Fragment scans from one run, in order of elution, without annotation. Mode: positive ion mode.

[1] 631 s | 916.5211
        peak    ProductMz    Rel. Int.
           1      146.979           50
           2      226.932            6
           3      465.233            8
           4      524.304            5
           5      575.444            8
           6      575.511           17
           7      576.486            7
           8      597.477           46
           9      598.428            6
          10      598.488           12
          11      599.497            6
          12      721.316            6
          13      721.465           51
          14      721.583           10
          15      722.475           24
          16      723.538            6
          17      780.314            6
          18      780.407            5
          19      780.549          100
          20      781.551           47
          21      782.529           14
          22      788.533            5

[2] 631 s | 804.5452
        peak    ProductMz    Rel. Int.
           1      109.096            5
           2      146.981          100
           3      164.007            6
           4      164.995            8
           5      184.074           84
           6      207.994            9
           7      313.262            9
           8      314.270            9
           9      599.513            6
          10      601.507            8
          11      621.476           64
          12      622.467           27
          13      623.490           35
          14      624.527            5
          15      648.495            6
          16      745.473           25
          17      746.476           12
          18      747.437            6
          19      747.491           11
          20      748.490            6
          21      757.500            6
          22      804.554           20

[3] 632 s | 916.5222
        peak    ProductMz    Rel. Int.
           1      146.981           69
           2      164.992            5
           3      216.924            6
           4      245.231            4
           5      575.508           18
           6      576.502            4
           7      577.505            5
           8      597.398            5
           9      597.481           48
          10      598.408            4
          11      598.486           23
          12      599.488            5
          13      600.455            4
          14      721.469           47
          15      722.480           17
          16      723.488           10
          17      780.467           21
          18      780.555          100
          19      781.458            8
          20      781.557           42
          21      782.557           16
          22      783.567            4

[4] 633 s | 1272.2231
        peak    ProductMz    Rel. Int.
           1      167.061           15
           2      168.055           12
           3      169.055            6
           4      174.961            6
           5      225.044            8
           6      239.092           12
           7      240.094           11
           8      241.094           10
           9      300.056            6
          10      355.065            7
          11      760.929            5
          12      780.499           11
          13      780.549            9
          14      780.583           11
          15      781.459            7
          16      781.553           20
          17      804.507            7
          18      879.950            6
          19      880.995            7
          20      966.071            7
          21      967.024            7
          22     1272.213          100

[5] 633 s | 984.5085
        peak    ProductMz    Rel. Int.
           1      146.963            9
           2      146.981           25
           3      164.925            7
           4      226.960            9
           5      575.520            6
           6      576.496            8
           7      597.480           23
           8      598.466            9
           9      721.377           12
          10      721.451           22
          11      721.490           27
          12      722.477           24
          13      723.473           12
          14      780.553          100
          15      781.464           13
          16      781.559           46
          17      782.512            7
          18      782.571           17
          19      788.516           11
          20      789.480           10
          21      848.408           10
          22      848.566           11

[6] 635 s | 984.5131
        peak    ProductMz    Rel. Int.
           1      146.964           10
           2      146.982           23
           3      164.988            6
           4      239.095            4
           5      441.303            4
           6      575.507            7
           7      597.380            5
           8      597.444           11
           9      597.496           26
          10      598.492           19
          11      721.419            5
          12      721.477           34
          13      722.430            8
          14      723.496            8
          15      780.555          100
          16      781.327            5
          17      781.508           17
          18      781.559           40
          19      782.519            8
          20      790.564            5
          21      812.518            9
          22      848.557           12

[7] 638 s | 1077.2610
        peak    ProductMz    Rel. Int.
           1      223.068           21
           2      226.961           11
           3      239.093           13
           4      299.065           16
           5      300.064           11
           6      301.057           12
           7      355.072           34
           8      356.061           32
           9      357.057           11
          10      358.072           12
          11      359.018           14
          12      360.027           10
          13      371.079           13
          14      371.098           20
          15      372.100           22
          16      373.092           24
          17      429.097           15
          18      430.100           10
          19      780.577           12
          20      804.554           14
          21      806.526           10
          22     1077.267          100

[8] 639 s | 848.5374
        peak    ProductMz    Rel. Int.
           1      146.947            6
           2      146.981           84
           3      158.963            4
           4      164.994            8
           5      226.956           10
           6      575.508           35
           7      576.499           12
           8      577.516            7
           9      597.484           81
          10      598.489           28
          11      599.487            7
          12      721.305            6
          13      721.475           69
          14      721.580            7
          15      722.468           39
          16      723.414            5
          17      723.483           11
          18      780.553          100
          19      781.429            5
          20      781.553           49
          21      782.532           17
          22      783.557            7

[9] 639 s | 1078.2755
        peak    ProductMz    Rel. Int.
           1      226.958            9
           2      243.945            9
           3      270.970            9
           4      299.056           10
           5      355.070           22
           6      356.078           15
           7      357.074           19
           8      362.029           11
           9      371.105           16
          10      373.095           11
          11      374.089           12
          12      375.075            9
          13      430.085            9
          14      431.089           10
          15      432.084           14
          16      445.113            9
          17      621.480           10
          18      780.538           10
          19      804.535           17
          20      805.564           14
          21      806.567           11
          22     1078.264          100

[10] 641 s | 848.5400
        peak    ProductMz    Rel. Int.
           1      146.980           86
           2      164.994           12
           3      239.241            7
           4      465.173            5
           5      465.238            5
           6      575.503           34
           7      576.517           13
           8      597.390            8
           9      597.489           72
          10      598.487           28
          11      599.475            8
          12      599.497            9
          13      721.357            6
          14      721.477           61
          15      722.474           29
          16      723.492            9
          17      780.553          100
          18      781.403            7
          19      781.562           60
          20      782.500            8
          21      782.567           26
          22      788.522            5

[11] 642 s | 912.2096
        peak    ProductMz    Rel. Int.
           1      146.981           24
           2      225.044           13
           3      227.045           10
           4      239.092           27
           5      240.099           14
           6      241.092           22
           7      299.061           15
           8      300.063           15
           9      301.054           19
          10      355.074           19
          11      356.068           27
          12      357.073           22
          13      358.066           15
          14      361.020           12
          15      373.073           10
          16      429.087           10
          17      430.084           14
          18      431.090           15
          19      597.474           16
          20      721.466           23
          21      780.557           58
          22      912.215          100

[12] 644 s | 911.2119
        peak    ProductMz    Rel. Int.
           1      167.057           16
           2      225.042           19
           3      226.043            8
           4      239.095           33
           5      240.095           11
           6      241.093           15
           7      285.006            6
           8      299.060           28
           9      300.059           16
          10      301.058           15
          11      355.071           33
          12      356.070           19
          13      357.066           19
          14      358.069            6
          15      359.024           29
          16      360.028           17
          17      361.025           16
          18      429.086           18
          19      430.085           13
          20      431.088           15
          21      432.082            8
          22      911.213          100

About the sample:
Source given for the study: animalia
Mass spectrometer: maXis
Preparation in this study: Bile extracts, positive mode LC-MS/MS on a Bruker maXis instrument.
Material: bile
Method: positive mode LC-MS/MS, maXis
Project: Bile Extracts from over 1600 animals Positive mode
